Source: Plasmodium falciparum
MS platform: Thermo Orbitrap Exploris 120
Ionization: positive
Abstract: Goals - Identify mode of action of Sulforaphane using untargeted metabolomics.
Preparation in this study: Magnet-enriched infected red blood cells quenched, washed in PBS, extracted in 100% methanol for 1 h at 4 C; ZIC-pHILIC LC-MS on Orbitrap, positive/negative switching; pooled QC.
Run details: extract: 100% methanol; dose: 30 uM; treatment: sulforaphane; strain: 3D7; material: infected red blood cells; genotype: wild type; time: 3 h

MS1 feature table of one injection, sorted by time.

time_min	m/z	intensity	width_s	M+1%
10.87	144.982	1.7e6	108	-
10.87	405.218	1.6e6	9	-
10.87	637.158	1.2e6	12	-
10.87	498.256	1.1e6	15	28
10.87	309.089	1.1e6	14	-
10.87	198.089	1.0e6	13	-
10.87	179.048	7.5e5	13	-
10.87	251.124	3.9e5	15	-
10.87	177.100	3.9e5	6	-
10.87	356.254	2.2e5	27	-
10.89	432.307	1.1e6	114	25
10.89	233.059	5.2e5	13	-
10.89	922.259	4.3e5	8	-
10.89	923.261	4.2e5	13	59
10.89	145.097	4.1e5	30	-
10.89	195.123	3.1e5	45	-
10.89	278.135	2.7e5	7	-
10.89	756.552	2.6e5	13	-
10.89	291.065	2.3e5	11	-
10.89	192.138	2.3e5	22	-
10.89	80.037	2.3e5	42	-
10.90	308.080	1.0e6	10	-
10.90	340.246	6.9e5	23	-
10.90	346.047	5.9e5	13	-
10.90	227.168	3.8e5	9	-
10.90	684.483	2.4e5	4	-
10.92	216.120	1.1e6	12	-
10.92	296.172	9.2e5	11	-
10.92	146.980	7.0e5	110	-
10.92	383.150	3.7e5	15	-
10.92	246.145	2.9e5	9	-
10.92	157.170	2.7e5	45	-
10.92	190.071	2.5e5	10	-
10.92	148.589	2.5e5	9	-
10.93	72.081	2.3e6	5	-
10.93	233.077	7.1e5	11	-
10.93	308.145	5.9e5	7	-
10.93	285.069	3.4e5	10	-
10.93	638.160	3.1e5	12	-
10.95	117.139	1.9e6	23	9
10.95	272.233	6.8e5	81	-
10.95	252.108	3.9e5	15	-
10.95	124.087	3.0e5	15	-
10.95	747.235	2.6e5	6	-
10.96	343.153	1.3e6	8	-
10.96	595.177	9.1e5	15	33
10.96	412.796	3.7e5	9	-
10.96	285.743	3.5e5	15	-
10.98	263.087	2.1e6	12	-
10.98	86.060	1.1e6	11	-
10.98	134.045	5.8e5	14	-
10.98	587.280	5.7e5	5	-
10.98	760.423	2.7e5	8	-
10.99	306.130	9.7e5	13	-
10.99	228.173	4.6e5	134	-
10.99	396.157	4.2e5	5	-
10.99	156.077	4.1e5	17	-
10.99	798.241	3.8e5	7	-
10.99	542.428	3.1e5	46	-
10.99	473.139	2.5e5	5	-
11.01	799.243	2.1e6	21	48
11.01	513.139	1.4e6	7	17
11.01	316.151	1.2e6	11	-
11.01	613.296	4.2e5	6	-
11.01	184.093	2.9e5	5	-
11.01	243.170	2.5e5	10	-
11.02	304.162	8.4e5	15	-
11.02	417.143	2.9e5	17	-
11.02	266.220	2.9e5	23	-
11.04	725.573	9.4e5	144	-
11.04	696.206	3.9e5	8	-
11.04	489.195	3.1e5	5	-
11.04	674.224	2.5e5	5	-
11.05	74.060	8.3e5	16	-
11.05	264.091	2.7e5	7	-
11.05	399.328	2.6e5	12	-
11.07	184.083	2.3e6	8	-
11.07	184.063	2.0e6	16	-
11.07	184.062	1.7e6	8	-
11.07	75.613	1.3e6	15	-
11.07	384.115	9.3e5	14	-
11.07	499.216	6.2e5	12	-
11.07	114.066	5.6e5	11	-
11.07	367.120	3.7e5	5	-
11.07	943.652	3.0e5	13	-
11.07	453.317	3.0e5	14	-
11.07	317.154	2.4e5	6	-
11.08	217.129	5.5e5	11	-
11.08	625.236	4.3e5	14	-
11.08	570.316	2.7e5	11	-
11.08	286.151	2.2e5	7	-
11.10	132.071	5.2e5	13	-
11.10	120.102	4.8e5	16	-
11.10	760.220	4.0e5	24	-
11.10	359.248	3.2e5	7	-
11.11	578.228	2.0e6	11	-
11.11	132.079	2.0e6	11	-
11.11	184.057	1.4e6	4	-
11.11	367.151	1.2e6	13	-
11.11	156.077	1.2e6	6	-
11.11	641.739	7.1e5	5	-
11.11	184.038	5.8e5	16	-
11.11	498.209	5.5e5	8	-
11.11	592.162	4.4e5	11	-
11.11	469.339	3.5e5	25	-
11.11	687.201	3.1e5	34	-
11.11	292.058	2.7e5	17	-
11.11	102.091	2.5e5	15	-
11.13	132.080	1.9e6	15	-
11.13	367.155	1.3e6	15	-
11.13	572.187	7.8e5	12	-
11.13	561.196	4.9e5	9	60
11.13	537.166	4.5e5	19	-
11.13	526.230	4.4e5	10	-
11.13	121.069	3.7e5	9	-
11.13	397.165	3.3e5	23	-
11.13	367.115	2.9e5	5	-
11.13	390.125	2.7e5	9	-
11.14	378.124	1.3e6	7	-
11.14	339.108	5.2e5	16	-
11.16	203.085	1.7e6	19	-
11.16	584.413	1.4e6	11	-
11.16	733.272	6.6e5	8	-
11.16	432.174	6.5e5	11	-
11.16	579.231	2.6e5	12	-
11.17	389.121	2.2e6	15	-
11.17	125.000	2.2e6	9	-
11.17	810.581	1.2e6	9	57
11.17	358.245	1.2e6	12	-
11.17	368.137	1.1e6	13	-
11.17	286.591	9.3e5	6	-
11.17	428.109	6.9e5	7	-
11.17	263.146	6.7e5	10	-
11.17	618.204	5.4e5	15	-
11.17	636.410	4.8e5	8	-
11.17	323.145	4.6e5	13	-
11.17	316.140	3.1e5	8	-
11.19	396.165	1.7e6	22	-
11.19	361.183	1.1e6	17	-
11.19	518.319	8.6e5	10	30
11.19	351.251	6.9e5	18	-
11.19	378.625	4.9e5	7	-
11.19	100.076	2.8e5	65	-
11.19	353.096	2.7e5	7	-
11.20	184.061	2.4e6	5	-
11.20	556.300	6.4e5	13	-
11.20	585.416	4.0e5	8	-
11.22	184.084	2.1e6	9	-
11.22	686.202	6.9e5	9	-
11.22	98.984	3.9e5	16	-
11.22	132.084	3.8e5	15	-
11.22	276.728	3.7e5	9	-
11.22	906.681	2.7e5	12	-
11.24	184.087	1.4e6	15	-
11.24	504.303	6.3e5	14	-
11.24	518.130	4.1e5	11	-
11.25	419.163	9.7e5	8	-
11.25	397.150	9.2e5	11	-
11.25	397.157	6.8e5	18	-
11.25	353.108	6.7e5	6	-
11.25	419.177	4.5e5	12	-
11.25	274.103	3.6e5	7	-
11.25	455.145	2.8e5	5	-
11.25	186.074	2.4e5	5	-
11.27	302.135	1.5e6	12	-
11.27	427.232	1.4e6	11	16
11.27	276.155	1.2e6	13	-
11.27	611.103	6.0e5	6	-
11.27	459.222	4.6e5	10	-
11.27	184.112	4.6e5	16	-
11.27	184.127	3.2e5	7	-
11.27	905.680	2.8e5	21	-
11.27	450.100	2.7e5	8	-
11.28	75.613	1.1e6	11	-
11.28	129.066	1.1e6	14	-
11.28	703.575	4.1e5	18	-
11.28	149.057	3.5e5	7	-
11.28	129.102	3.4e5	57	-
11.28	205.082	3.2e5	9	-
11.28	111.055	2.9e5	32	-
11.28	732.554	2.9e5	26	-
11.28	538.163	2.9e5	58	-
11.30	378.146	7.3e5	6	-
11.30	787.604	4.2e5	24	-
11.30	423.183	3.4e5	20	-
11.30	493.141	3.2e5	13	-
11.31	413.162	2.1e6	13	-
11.31	335.064	8.9e5	15	-
11.31	435.146	8.2e5	11	-
11.31	212.088	6.4e5	10	-
11.31	359.148	5.6e5	8	-
11.31	519.114	5.4e5	13	-
11.31	253.122	5.0e5	8	-
11.31	473.139	3.8e5	19	-
11.31	340.028	3.5e5	10	-
11.31	272.233	2.5e5	8	-
11.33	342.133	6.8e5	7	-
11.33	267.098	3.4e5	11	-
11.33	291.093	3.2e5	14	-
11.33	297.242	2.9e5	7	-
11.33	176.128	2.4e5	5	-
11.33	639.125	2.2e5	4	-
11.34	263.050	1.1e6	14	-
11.34	511.096	7.8e5	7	-
11.34	232.598	3.5e5	7	-
11.34	531.252	3.5e5	13	-
11.34	393.311	3.1e5	68	-
11.34	335.193	2.9e5	8	-
11.34	330.073	2.8e5	28	-
11.34	719.058	2.7e5	14	-
11.34	356.087	2.6e5	6	-
11.36	713.067	9.7e5	16	-
11.36	455.254	8.4e5	17	-
11.36	270.083	8.1e5	15	-
11.36	483.150	7.9e5	12	-
11.36	378.070	7.0e5	11	-
11.36	212.101	6.5e5	19	-
11.36	148.073	5.5e5	5	-
11.36	112.050	4.7e5	5	-
11.36	414.163	4.5e5	6	-
11.36	148.064	4.1e5	9	-
11.36	308.064	3.3e5	14	-
11.36	352.064	3.0e5	14	-
11.36	334.054	2.9e5	12	-
11.36	198.149	2.7e5	48	-
11.36	598.417	2.4e5	16	-
11.36	400.051	2.4e5	11	-
11.36	817.707	2.2e5	17	-
11.37	195.080	1.3e6	11	-
11.37	110.071	9.1e5	26	-
11.37	775.604	2.5e5	10	-
11.39	300.084	2.4e6	12	12
11.39	431.073	1.2e6	12	-
11.39	711.070	8.6e5	15	-
11.39	173.021	7.1e5	11	-
11.39	709.073	6.5e5	8	-
11.39	212.089	6.2e5	11	-
11.39	244.094	5.6e5	10	-
11.39	717.061	5.1e5	13	-
11.39	447.138	4.4e5	6	-
11.39	669.180	3.8e5	15	-
11.39	184.091	3.2e5	8	-
11.39	207.124	2.7e5	69	-
11.39	231.093	2.7e5	10	-
11.40	434.162	2.2e6	11	14
11.40	232.092	1.1e6	11	-
11.40	341.149	8.9e5	9	-
11.40	409.154	6.3e5	14	-
11.40	762.246	4.0e5	13	55
11.40	787.669	3.4e5	37	54
11.40	790.624	3.4e5	25	-
11.40	340.047	3.1e5	9	-
11.40	784.585	2.9e5	27	-
11.42	147.072	1.0e6	5	-
11.42	715.064	7.7e5	15	-
11.42	679.473	4.9e5	51	-
11.42	363.187	2.9e5	9	-
11.42	299.258	2.3e5	37	-
11.43	186.106	2.3e6	11	-
11.43	289.093	1.5e6	27	-
11.43	229.088	1.0e6	15	-
11.43	202.107	1.0e6	12	-
11.43	398.827	7.2e5	49	-
11.43	535.164	7.1e5	14	-
11.43	446.154	6.3e5	7	-
11.43	441.184	5.4e5	13	-
11.43	679.550	4.3e5	16	-
11.43	383.218	4.2e5	11	-
11.43	679.481	3.8e5	15	-
11.43	517.182	2.9e5	15	-
11.43	293.146	2.7e5	9	-
11.43	198.124	2.5e5	16	-
11.43	124.087	2.5e5	43	-
11.43	343.306	2.4e5	8	-
11.43	268.104	2.3e5	61	-
11.45	101.071	1.9e6	13	-
11.45	146.092	1.4e6	12	-
11.45	214.099	6.7e5	28	-
11.45	212.102	6.5e5	24	-
11.45	245.107	5.7e5	7	-
11.45	340.272	4.5e5	27	-
11.45	322.066	3.9e5	10	-
11.45	136.062	2.6e5	24	-
11.46	474.202	5.9e5	10	-
11.46	279.093	3.7e5	18	-
11.46	613.182	2.5e5	32	-
11.46	212.104	2.3e5	5	-
11.46	228.207	2.3e5	38	-
11.46	252.078	2.2e5	16	-
11.48	533.202	4.7e5	12	-
11.48	130.053	3.6e5	11	-
11.48	146.081	2.8e5	47	-
11.49	608.089	7.6e5	14	-
11.49	247.117	3.6e5	13	-
11.49	241.155	3.1e5	48	-
11.49	227.168	2.8e5	9	-
11.49	193.133	2.8e5	34	-
11.49	493.095	2.4e5	6	-
11.51	191.040	4.6e5	11	-
11.51	292.249	2.2e5	19	-
11.52	532.199	1.9e6	13	-
11.52	325.043	1.7e6	12	-
11.52	398.325	1.6e6	54	-
11.52	75.613	1.1e6	38	-
11.52	458.081	7.0e5	9	-
11.52	147.072	6.8e5	7	-
11.52	116.034	5.4e5	14	-
11.52	630.071	3.0e5	15	-
11.52	508.109	2.8e5	13	-
11.52	239.149	2.6e5	57	-
11.52	699.256	2.5e5	73	-
11.52	259.165	2.4e5	50	-
11.52	171.100	2.2e5	6	-
11.54	169.058	1.6e6	11	-
11.54	239.139	1.2e6	28	17
11.54	457.169	5.5e5	17	-
11.54	212.090	4.9e5	11	-
11.54	272.172	3.8e5	24	-
11.54	257.149	3.8e5	31	-
11.54	276.119	3.1e5	16	-
11.54	268.086	2.9e5	13	-
11.54	167.093	2.3e5	46	-
11.55	347.025	5.5e5	10	-
11.55	246.110	4.0e5	14	-
11.55	697.212	2.8e5	10	-
11.55	412.797	2.7e5	31	-
11.58	418.205	2.2e6	13	21
11.58	88.039	1.2e6	11	-
11.58	340.246	6.6e5	36	-
11.58	212.089	5.9e5	22	-
11.58	276.728	4.6e5	16	-
11.58	227.168	3.5e5	14	-
11.58	369.007	2.6e5	13	-
11.58	399.328	2.2e5	39	-
11.60	178.009	8.4e5	13	-
11.60	265.886	6.5e5	11	-
11.60	249.637	3.8e5	22	-
11.60	74.024	3.3e5	13	-
11.60	465.095	3.3e5	11	-
11.60	229.182	3.1e5	23	-
11.60	355.010	2.6e5	8	-
11.62	349.054	8.5e5	11	-
11.62	343.296	3.6e5	30	-
11.62	371.036	2.9e5	10	-
11.62	333.028	2.9e5	10	-
11.62	361.075	2.4e5	7	-
11.62	300.265	2.3e5	29	-
11.63	87.055	4.7e5	15	-
11.63	651.146	4.5e5	9	-
11.63	679.550	4.1e5	28	-
11.63	390.198	2.9e5	10	-
11.63	116.071	2.8e5	41	-
11.65	211.084	1.7e6	14	-
11.65	86.060	7.9e5	13	-
11.65	348.257	3.3e5	30	-
11.65	333.151	2.9e5	26	-
11.66	87.044	8.8e5	11	-
11.66	518.184	7.6e5	12	-
11.66	418.291	6.6e5	25	26
11.66	248.161	4.5e5	9	-
11.66	225.132	3.4e5	59	-
11.66	359.156	2.9e5	10	-
11.66	414.164	2.9e5	10	-
11.66	331.254	2.8e5	38	-
11.66	475.873	2.6e5	16	-
11.66	343.307	2.4e5	11	-
11.66	233.066	2.3e5	7	-
11.68	341.764	1.4e6	37	-
11.68	155.043	1.4e6	10	-
11.68	203.114	7.7e5	11	-
11.68	453.364	7.2e5	49	27
11.68	272.233	5.1e5	31	-
11.68	145.097	4.3e5	42	-
11.68	227.183	3.6e5	47	-
11.68	332.044	3.5e5	7	-
11.68	375.240	3.2e5	25	-
11.68	340.777	2.5e5	5	-
11.68	172.097	2.3e5	34	-
11.69	499.405	8.2e5	25	-
11.69	72.044	4.6e5	39	-
11.69	245.186	4.1e5	50	-
11.69	199.991	2.9e5	6	-
11.69	315.159	2.8e5	7	-
11.71	95.060	7.5e5	70	-
11.71	341.193	4.8e5	22	-
11.71	178.059	4.6e5	9	-
11.71	131.118	4.0e5	64	-
11.71	231.089	3.8e5	12	-
11.71	453.370	3.3e5	32	-
11.71	340.747	2.8e5	28	-
11.71	238.099	2.7e5	61	-
11.71	326.049	2.4e5	14	-
11.72	177.025	1.2e6	10	-
11.72	349.767	5.7e5	33	-
11.72	253.079	3.2e5	13	-
11.72	331.060	2.4e5	5	-
11.72	340.281	2.3e5	15	-
11.74	236.073	5.1e5	22	-
11.74	388.113	4.0e5	6	-
11.74	464.111	3.4e5	10	-
